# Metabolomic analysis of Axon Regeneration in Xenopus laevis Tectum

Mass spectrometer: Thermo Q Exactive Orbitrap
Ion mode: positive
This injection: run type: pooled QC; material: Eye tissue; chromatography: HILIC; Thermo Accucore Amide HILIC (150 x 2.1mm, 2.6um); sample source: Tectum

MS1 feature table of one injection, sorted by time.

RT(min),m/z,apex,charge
2.31,786.4728,4.6e5,1
2.31,188.1639,4.6e5,-
2.31,387.0855,4.4e5,-
2.31,228.2314,4.4e5,-
2.31,625.3899,4.3e5,-
2.31,761.3901,4.3e5,-
2.31,389.2492,4.3e5,-
2.31,773.4424,4.2e5,-
2.31,240.9661,4.1e5,-
2.31,129.1383,3.9e5,-
2.31,394.3219,3.9e5,-
2.31,443.3324,3.9e5,-
2.31,134.0958,3.9e5,-
2.31,280.2989,3.9e5,-
2.31,276.2677,3.9e5,-
2.31,512.4134,3.9e5,-
2.31,659.3504,3.8e5,-
2.31,115.1228,3.8e5,-
2.31,122.0962,3.8e5,-
2.31,495.0884,3.8e5,-
2.31,669.4156,3.7e5,-
2.31,271.3179,3.7e5,-
2.31,303.1403,3.6e5,-
2.31,545.2436,3.6e5,-
2.31,155.1537,3.5e5,-
2.31,434.2650,3.4e5,-
2.31,425.2853,3.4e5,-
2.31,342.1004,3.4e5,-
2.31,272.2936,3.4e5,-
2.31,424.3614,3.3e5,-
2.31,542.4240,3.2e5,-
2.31,336.2730,3.2e5,-
2.31,439.2204,3.2e5,-
2.31,703.3763,3.1e5,-
2.31,119.0840,3.1e5,-
2.31,334.2857,3.1e5,-
2.31,378.1963,2.8e5,-
2.31,388.3194,2.7e5,-
2.31,511.0833,2.5e5,-
2.31,391.1920,2.5e5,-
2.31,340.2565,2.4e5,-
2.31,614.4812,2.4e5,-
2.31,479.0933,2.4e5,-
2.31,200.2366,2.3e5,-
2.31,600.4653,2.2e5,-
2.31,473.3426,2.2e5,-
2.31,87.7134,2.1e5,-
2.31,830.4985,2.1e5,-
2.31,529.2695,2.0e5,-
2.31,430.2629,1.9e5,-
2.31,713.4417,1.8e5,-
2.31,230.2469,1.8e5,-
2.38,358.2262,1.4e5,-
2.49,79.9900,1.5e6,-
2.49,88.1123,8.9e5,-
2.49,95.0605,3.5e5,-
2.49,69.0452,2.6e5,-
2.49,121.0160,2.2e5,-
2.49,553.3112,2.0e5,-
2.49,784.4868,1.7e5,1
2.49,675.3243,1.6e5,-
2.61,432.2785,1.7e6,1
2.61,305.1557,1.7e6,1
2.61,476.3045,1.7e6,1
2.61,318.2778,1.6e6,1
2.61,118.0861,1.5e6,-
2.61,261.1297,1.5e6,-
2.61,141.1381,1.4e6,1
2.61,352.1808,1.4e6,1
2.61,125.1070,1.3e6,-
2.61,532.3821,1.3e6,1
2.61,312.3610,1.3e6,1
2.61,784.4868,1.2e6,1
2.61,696.4348,1.2e6,1
2.61,520.3306,1.2e6,1
2.61,277.1128,1.2e6,1
2.61,273.1660,1.2e6,1
2.61,620.4343,1.2e6,1
2.61,453.2077,1.2e6,-
2.61,159.0271,1.2e6,-
2.61,324.1497,1.2e6,1
2.61,314.3039,1.2e6,1
2.61,87.0919,1.1e6,-
2.61,740.4607,1.1e6,1
2.61,610.3690,1.1e6,1
2.61,270.3143,1.1e6,1
2.61,365.1556,1.1e6,-
2.61,340.3923,1.1e6,1
2.61,652.4087,1.1e6,1
2.61,553.3112,1.1e6,1
2.61,242.2831,1.1e6,1
2.61,564.3565,1.1e6,1
2.61,566.3431,1.0e6,1
2.61,488.3559,1.0e6,1
2.61,409.1817,1.0e6,-
2.61,312.2882,1.0e6,1
2.61,139.1224,1.0e6,-
2.61,95.0605,1.0e6,-
2.61,349.1817,9.9e5,-
2.61,175.0010,9.9e5,-
2.61,597.3373,9.8e5,1
2.61,296.2934,9.7e5,1
2.61,205.0786,9.6e5,-
2.61,366.2906,9.5e5,1
2.61,388.3920,9.4e5,1
2.61,664.4602,9.4e5,1
2.61,641.3634,9.0e5,1
2.61,321.1296,8.9e5,1
2.61,69.0452,8.7e5,-
2.61,654.3952,8.6e5,1
2.61,631.2982,8.4e5,-
2.61,75.1002,8.3e5,-
2.61,91.0543,8.2e5,-
2.61,608.3823,8.2e5,1
2.61,522.3171,8.1e5,1
2.61,270.2780,7.8e5,-
2.61,313.3198,7.7e5,-
2.61,81.0451,7.6e5,-
2.61,587.2723,7.5e5,-
2.61,299.3045,7.3e5,-
2.61,272.0991,7.2e5,-
2.61,130.1587,7.2e5,-
2.61,362.3036,7.1e5,1
2.61,271.2732,7.1e5,-
2.61,698.4214,7.1e5,1
2.61,277.1037,7.0e5,-
2.61,285.2889,6.9e5,-
2.61,200.0535,6.9e5,-
2.61,342.3351,6.9e5,-
2.61,497.2339,6.9e5,-
2.61,708.4862,6.8e5,1
2.61,285.3268,6.8e5,-
2.61,675.3243,6.7e5,-
2.61,132.1015,6.7e5,-
2.61,493.3113,6.6e5,-
2.61,685.3897,6.6e5,-
2.61,123.0788,6.6e5,-
2.61,118.1225,6.6e5,-
2.61,437.2339,6.4e5,-
2.61,212.1484,6.4e5,-
2.61,132.0028,6.3e5,-
2.61,541.2598,6.3e5,-
2.61,393.2076,6.2e5,-
2.61,444.3299,6.2e5,-
2.61,509.2852,6.0e5,-
2.61,196.2052,6.0e5,-
2.61,288.2883,5.9e5,1
2.61,376.3557,5.9e5,-
2.61,330.1983,5.9e5,-
2.61,195.1485,5.8e5,-
2.61,328.2313,5.8e5,-
2.61,119.0852,5.8e5,-
2.61,330.3140,5.7e5,-
2.61,359.2210,5.6e5,-
2.61,372.2418,5.5e5,-
2.61,629.3114,5.4e5,-
2.61,177.0876,5.4e5,-
2.61,388.2400,5.4e5,1
2.61,543.2463,5.3e5,-
2.61,272.2936,5.3e5,-
2.61,338.2592,5.3e5,1
2.61,116.1068,5.2e5,-
2.61,121.0160,5.1e5,-
2.61,390.3348,5.1e5,-
2.61,111.0916,5.1e5,-
2.61,258.2779,5.1e5,-
2.61,371.0906,5.0e5,-
2.61,354.4077,5.0e5,-
2.61,388.3191,5.0e5,-
2.61,585.2860,5.0e5,-
2.61,282.1899,5.0e5,-
2.61,308.2418,4.8e5,-
2.61,331.2076,4.8e5,-
2.61,153.1381,4.6e5,-
2.61,195.0981,4.6e5,-
2.61,203.1746,4.6e5,-
2.61,537.3376,4.5e5,-
2.61,144.9816,4.4e5,-
2.61,358.2262,4.4e5,1
2.61,215.1246,4.4e5,-
2.61,374.2608,4.4e5,1
2.61,313.1973,4.3e5,-
2.61,449.2854,4.3e5,-
2.61,805.4157,4.2e5,-
2.61,71.0819,4.2e5,-
2.61,156.1378,4.0e5,-
2.61,195.1220,4.0e5,-
2.61,673.3383,4.0e5,-
2.61,233.0777,4.0e5,-
2.61,613.3377,3.9e5,-
2.61,268.2106,3.9e5,-
2.61,729.4149,3.9e5,-
2.61,525.2860,3.9e5,-
2.61,302.2831,3.8e5,-
2.61,719.3501,3.8e5,-
2.61,133.0756,3.7e5,-
2.61,127.1226,3.7e5,-
2.61,368.3507,3.7e5,-
2.61,742.4476,3.7e5,1
2.61,198.0970,3.6e5,-
2.61,717.3642,3.5e5,-
2.61,240.1795,3.5e5,-
2.61,180.0583,3.5e5,-
2.61,763.3760,3.5e5,-
2.61,121.9742,3.4e5,-
2.61,239.1479,3.4e5,-
2.61,752.5126,3.4e5,1
2.61,581.3634,3.3e5,-
2.61,387.0854,3.3e5,-
2.61,114.1275,3.3e5,-
2.61,158.1533,3.2e5,-
2.61,400.3039,3.2e5,-
2.61,193.1328,3.2e5,-
2.61,251.1842,3.2e5,-
2.61,405.0517,3.2e5,-
2.61,786.4727,3.2e5,1
2.61,81.9882,3.1e5,-
2.61,280.2987,3.1e5,-
2.61,94.0653,3.1e5,-
2.61,362.2462,3.1e5,-
2.61,254.2832,3.1e5,-
2.61,97.0761,3.1e5,-
2.61,155.1173,3.0e5,-
2.61,481.2600,3.0e5,-
2.61,228.2312,3.0e5,-
2.61,91.0535,3.0e5,-
2.61,208.1171,3.0e5,-
2.61,527.2721,3.0e5,-
2.61,828.5123,3.0e5,1
2.61,478.2911,2.9e5,-
2.61,314.3233,2.9e5,-
2.61,393.2841,2.9e5,-
2.61,589.2691,2.9e5,-
2.61,569.3119,2.9e5,-
2.61,115.1228,2.8e5,-
2.61,633.2948,2.8e5,-
2.61,483.2464,2.8e5,-
2.61,200.2364,2.8e5,-
2.61,571.2979,2.8e5,-
2.61,160.1326,2.7e5,-
2.61,599.3879,2.7e5,-
2.61,370.3665,2.7e5,-
2.61,242.2466,2.6e5,-
2.61,342.1001,2.6e5,-
2.61,119.1177,2.6e5,-
2.61,495.0882,2.6e5,-
2.61,340.3198,2.6e5,-
2.61,526.4293,2.6e5,-
2.61,214.2519,2.5e5,-
2.61,336.2358,2.5e5,-
2.61,172.1689,2.5e5,-
2.61,836.5188,2.5e5,1
2.61,173.0778,2.5e5,-
2.61,438.3769,2.4e5,-
2.61,372.2576,2.4e5,-
2.61,780.4549,2.4e5,-
2.61,452.2655,2.4e5,-
2.61,340.3559,2.4e5,-
2.61,414.3348,2.4e5,-
2.61,101.1074,2.3e5,-
2.61,499.2199,2.3e5,-
2.61,405.2593,2.3e5,-
2.61,761.3895,2.3e5,-
2.61,186.1845,2.3e5,-
2.61,773.4410,2.3e5,-
2.61,465.2594,2.3e5,-
2.61,625.3891,2.3e5,-
2.61,334.2856,2.3e5,-
2.61,468.3875,2.3e5,-
2.61,214.2157,2.2e5,-
2.61,286.2727,2.2e5,-
2.61,774.5392,2.2e5,-
2.61,210.1341,2.2e5,-
2.61,669.4150,2.1e5,-
2.61,273.0831,2.1e5,-
2.61,328.3194,2.1e5,-
2.61,556.4392,2.1e5,-
2.61,378.1963,2.1e5,-
2.61,472.3612,2.1e5,-
2.61,230.2470,2.1e5,-
2.61,240.9660,2.0e5,-
2.61,462.3475,2.0e5,-
2.61,550.6259,2.0e5,-
2.61,202.1793,2.0e5,-
2.61,150.1272,1.9e5,-
2.61,506.3223,1.9e5,-
2.61,141.1017,1.9e5,-
2.61,796.5381,1.9e5,-
2.61,155.1537,1.9e5,-
2.61,200.2001,1.9e5,-
2.61,416.2834,1.9e5,-
2.61,140.0677,1.8e5,-
2.61,236.1496,1.8e5,-
2.61,87.7177,1.8e5,-
2.61,276.2675,1.8e5,-
2.61,421.3155,1.8e5,-
2.61,425.2855,1.8e5,-
2.61,144.1378,1.8e5,-
2.61,511.0829,1.7e5,-
2.61,398.2396,1.7e5,-
2.61,701.3893,1.7e5,-
2.61,615.3242,1.7e5,-
2.61,188.1637,1.6e5,-
2.61,129.1382,1.6e5,-
2.61,394.3219,1.6e5,-
2.61,250.2002,1.6e5,-
2.61,516.3873,1.6e5,-
2.61,336.2727,1.6e5,-
2.61,155.1438,1.6e5,-
2.61,252.1431,1.5e5,-
2.61,460.3095,1.5e5,-
2.61,222.1690,1.5e5,-
2.61,479.0936,1.5e5,-
2.61,812.5184,1.5e5,-
2.61,283.1739,1.5e5,-
2.61,454.3720,1.5e5,-
2.61,296.2419,1.4e5,-
2.61,213.2317,1.4e5,-
2.61,434.2647,1.4e5,-
2.61,745.4158,1.4e5,-
2.61,156.0415,1.4e5,-
2.61,424.3613,1.4e5,-
2.61,134.0958,1.4e5,-
2.61,460.2669,1.4e5,-
2.61,840.5645,1.4e5,-
2.61,119.0839,1.4e5,-
2.61,97.0398,1.3e5,-
2.61,789.4427,1.3e5,-
2.61,138.0423,1.3e5,-
2.61,303.1401,1.3e5,-
2.61,389.2493,1.3e5,-
2.61,386.2365,1.3e5,-
2.61,108.0808,1.3e5,-
2.61,635.3638,1.2e5,-
2.61,480.2876,1.2e5,-
2.72,146.1170,6.4e5,-
2.72,284.3383,1.5e5,-
2.75,83.0607,1.3e6,-
2.77,88.1123,3.8e5,-
2.86,118.0861,1.3e6,-
2.86,159.0272,1.3e6,-
2.86,261.1298,1.1e6,-
2.86,175.0011,9.9e5,-
2.86,138.0487,9.4e5,-
2.86,236.1497,5.6e5,-
2.86,91.0543,5.6e5,-
2.86,200.0535,5.4e5,-
2.86,116.1069,4.0e5,-
2.86,198.0971,3.8e5,-
2.86,183.1064,3.8e5,-
2.86,127.1227,3.5e5,-
2.86,168.1571,3.4e5,-
2.86,132.0028,3.0e5,-
2.86,393.2843,2.9e5,-
2.86,215.1246,2.9e5,-
2.86,114.1275,2.8e5,-
2.86,372.2418,2.7e5,-
2.86,146.0184,2.7e5,-
2.86,138.0424,2.6e5,-
2.86,233.0778,2.5e5,-
2.86,273.0833,2.4e5,-
2.86,177.0877,2.3e5,-
2.86,279.0829,2.3e5,-
2.86,258.3055,2.3e5,-
2.86,478.2912,2.2e5,-
2.86,460.2670,2.0e5,-
2.86,609.3864,1.7e5,-
2.86,140.0677,1.6e5,-
2.86,106.0651,1.6e5,-
2.86,313.3645,1.6e5,-
2.86,805.4160,1.5e5,-
2.86,438.3771,1.4e5,-
2.86,524.3140,1.4e5,-
2.86,286.2727,1.3e5,-
2.86,348.3163,1.3e5,-
2.91,348.2089,1.6e6,1
2.91,305.1558,1.6e6,-
2.91,784.4871,1.6e6,1
2.91,272.2573,1.6e6,1
2.91,125.1071,1.5e6,-
2.91,228.2313,1.4e6,1
2.91,352.1810,1.4e6,1
2.91,488.3563,1.3e6,1
2.91,95.0606,1.3e6,-
2.91,828.5129,1.3e6,1
2.91,217.1039,1.3e6,-
2.91,566.3432,1.3e6,1
2.91,299.3046,1.3e6,1
2.91,182.1897,1.3e6,-
2.91,242.2832,1.3e6,1
2.91,664.4603,1.2e6,1
2.91,205.0787,1.2e6,-
2.91,258.2781,1.2e6,-
2.91,708.4864,1.2e6,1
2.91,324.1499,1.2e6,1
2.91,270.3144,1.1e6,-
2.91,872.5393,1.1e6,1
2.91,497.2336,1.1e6,-
2.91,597.3376,1.1e6,1
2.91,740.4610,1.1e6,1
